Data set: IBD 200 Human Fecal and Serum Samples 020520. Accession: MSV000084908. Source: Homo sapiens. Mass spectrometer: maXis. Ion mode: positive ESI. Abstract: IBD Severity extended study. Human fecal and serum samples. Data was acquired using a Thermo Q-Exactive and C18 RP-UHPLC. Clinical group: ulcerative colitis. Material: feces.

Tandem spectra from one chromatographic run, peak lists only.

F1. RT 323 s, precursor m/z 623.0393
540.006:100
623.031:99
477.990:40
558.017:32
393.968:18
475.993:18
455.988:17
331.955:12
541.007:11
413.976:11
415.973:8
457.982:7
351.960:5
289.941:5
353.955:5
395.966:5
269.939:4
478.982:4

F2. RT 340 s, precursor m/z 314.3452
314.341:100
186.222:11
174.184:7
312.326:5
172.169:5

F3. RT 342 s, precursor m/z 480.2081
423.178:100
424.182:31
207.091:30
452.193:18
246.106:13
235.095:11
131.006:11
425.187:8
180.080:8
438.178:8
291.149:6
192.080:6
352.134:5
123.039:5
480.202:5
237.108:5
341.123:5
453.192:5
368.133:4
209.075:4
339.127:4
151.110:4

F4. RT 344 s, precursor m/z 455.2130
300.147:100
207.091:52
328.153:43
430.210:33
271.133:12
179.085:12
235.097:12
285.136:11
301.149:10
346.151:9
401.196:8
306.170:7
415.198:7
229.072:7
291.149:5
224.125:5
208.095:5
178.078:5
329.157:4
431.213:4
374.156:3
330.156:2

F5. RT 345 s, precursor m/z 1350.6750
480.199:100
915.426:38
481.200:27
458.214:21
916.430:17
917.430:6
459.217:6
911.417:4
482.204:4
937.407:3
913.412:3
910.415:2
418.222:2
436.232:2
918.415:2
938.410:2
205.106:1
293.092:1

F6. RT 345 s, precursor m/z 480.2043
423.177:100
452.188:24
424.184:21
235.098:12
342.153:12
437.183:11
207.092:11
246.104:11
291.151:8
352.140:7
192.078:7
425.183:6
453.200:6
244.091:5
180.080:5
105.069:5
236.102:5
349.126:4
411.105:4
195.095:4
350.125:3
163.073:3

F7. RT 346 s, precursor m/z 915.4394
480.198:100
481.199:29
458.219:16
452.194:11
453.199:5
423.175:5
459.222:4
482.200:4
418.221:4
306.169:3
436.233:3
895.435:3
235.096:3
408.222:2
328.158:2
437.237:2
424.191:2
475.187:2
430.208:2
293.138:1
666.271:1

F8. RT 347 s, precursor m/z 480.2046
423.177:100
424.181:45
452.191:30
207.093:23
246.106:18
453.200:13
235.099:13
425.184:10
438.190:8
291.150:8
437.175:7
190.063:7
342.154:7
325.122:6
352.139:5
153.071:5
480.202:5
208.088:4
193.083:4
192.077:4
306.172:4
81.028:4

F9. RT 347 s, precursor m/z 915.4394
480.197:100
481.200:32
452.195:13
458.212:10
418.229:4
459.220:4
453.179:4
419.222:4

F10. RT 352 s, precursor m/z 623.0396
623.032:100
540.005:84
477.988:30
558.019:29
393.969:17
475.991:15
541.007:14
455.986:12
415.971:11
413.974:10
331.952:7
353.956:6
289.945:5
457.986:5
351.960:5

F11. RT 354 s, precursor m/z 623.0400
540.006:100
477.989:48
558.015:36
455.987:24
475.994:20
393.970:18
415.971:17
413.978:10
541.007:10
289.943:8
351.959:7
457.985:6
125.991:5
478.979:5

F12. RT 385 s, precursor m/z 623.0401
623.031:100
540.007:89
477.990:41
558.015:25
393.971:22
475.995:16
455.990:15
413.976:14
541.007:12
415.974:11
331.954:8
457.986:8
269.936:5
125.991:5
478.994:4
351.962:4
352.946:4
391.971:4

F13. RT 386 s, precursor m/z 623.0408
623.032:100
540.005:88
477.990:29
558.018:24
455.988:13
475.991:13
393.969:12
331.954:10
415.970:7
413.974:7
541.015:7
351.958:6
289.942:6
395.962:4
457.976:4
373.961:4

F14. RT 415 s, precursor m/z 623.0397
623.031:100
540.008:82
477.987:32
558.017:25
455.986:20
393.970:20
475.992:18
413.980:10
541.011:9
415.970:9
478.995:6
331.953:6
333.948:6
559.020:6
457.981:4
373.959:4

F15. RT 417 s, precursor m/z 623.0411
540.007:100
558.014:36
477.990:33
475.994:20
393.969:19
415.974:17
413.974:14
455.987:11
541.011:10
331.954:9
351.962:6
353.956:6
559.020:6
478.994:5
457.982:5
395.974:4

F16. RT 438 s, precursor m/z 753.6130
359.292:100
360.295:52
341.282:31
249.181:15
263.203:15
342.286:14
195.135:11
217.192:11
149.130:11
323.277:10
177.164:10
163.147:9
231.218:8
169.120:7
223.171:7
245.222:7
209.158:7
237.184:6
95.085:6
85.063:6
219.172:6
189.169:5

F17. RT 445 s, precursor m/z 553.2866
553.280:100
509.253:21
237.107:8
525.289:7
80.947:7
132.987:7
158.962:5
216.924:5
199.079:5
536.263:5
409.237:5
535.270:4

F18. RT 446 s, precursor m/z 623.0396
623.031:100
540.005:81
477.989:29
558.016:28
393.970:18
455.987:16
413.977:15
415.973:15
331.952:14
475.989:14
541.007:9
351.958:6
352.943:5
333.947:5
289.942:5
329.959:4

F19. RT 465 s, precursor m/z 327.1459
186.221:100
123.042:58
179.107:52
325.218:51
181.085:46
137.056:45
139.005:45
163.073:38
187.223:37
153.059:36

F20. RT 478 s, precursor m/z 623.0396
623.034:100
540.006:100
477.989:38
558.016:34
475.991:25
393.968:20
415.971:17
541.010:14
455.988:13
413.975:13
351.967:8
457.981:7
125.990:6
331.949:5

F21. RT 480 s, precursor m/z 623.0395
540.005:100
477.990:41
558.016:36
393.970:20
455.987:16
413.972:15
475.993:11
541.009:11
331.953:10
415.974:8
289.944:6
269.935:5
291.937:5
559.011:5

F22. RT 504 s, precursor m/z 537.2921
537.286:100
509.289:67
510.295:28
437.272:19
522.258:10
449.241:6
123.039:6
200.950:5
463.243:5
313.162:5
256.255:5
197.075:5
508.243:5
209.080:4
223.092:4
293.139:4
63.034:4
195.091:4
422.262:4
523.272:4
206.131:4

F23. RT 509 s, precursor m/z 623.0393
623.032:100
540.006:100
477.989:37
558.016:34
393.970:24
415.972:23
475.996:21
455.986:20
413.981:12
351.961:11
541.014:9
331.952:9
477.007:7
123.042:6
457.978:5
478.980:5
353.958:4
354.938:4
373.960:4
352.938:4

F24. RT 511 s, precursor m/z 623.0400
623.032:100
540.006:84
477.991:31
393.973:18
558.018:17
541.008:15
475.992:13
413.974:12
455.984:11
415.971:8
351.960:8
289.942:8
478.998:4
186.961:4
287.948:4
373.964:4
331.955:4
290.928:4
309.948:3

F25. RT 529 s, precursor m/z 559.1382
559.130:100
184.889:8
90.977:8
309.176:7
216.924:6
312.154:5
121.061:5

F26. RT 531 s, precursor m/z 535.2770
535.272:100
476.255:15
223.064:7
221.118:6
224.064:6
225.042:6
123.040:5
285.013:5
375.318:5
508.278:5
463.283:5
305.144:4

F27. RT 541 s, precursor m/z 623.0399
540.007:100
623.032:100
477.990:47
558.019:43
415.967:19
393.972:18
475.996:17
455.984:16
395.968:11
541.002:10
351.961:8
289.940:8
290.933:7
331.957:7
457.982:7
291.935:6
413.977:6
90.976:6
353.956:6
478.991:5
416.959:5
559.020:5

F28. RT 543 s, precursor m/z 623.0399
540.005:100
477.989:30
558.018:28
415.972:18
475.992:18
541.010:18
393.971:15
455.987:15
413.976:12
353.958:9
351.961:7
289.944:6
457.979:6
331.955:6
311.948:5
495.997:4
602.023:4
456.987:4
373.961:4
478.992:4
125.989:4
269.997:4

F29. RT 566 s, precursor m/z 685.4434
685.438:100
123.040:18
195.097:13
253.104:12
193.082:11
295.148:10
90.977:8
216.921:8
181.082:7
197.073:7
683.560:6
451.177:6
184.892:6
281.133:5

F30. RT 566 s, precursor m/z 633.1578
633.149:100
226.947:9
631.470:8
123.039:7
269.138:5
221.109:5
181.080:5
242.844:4
505.278:4
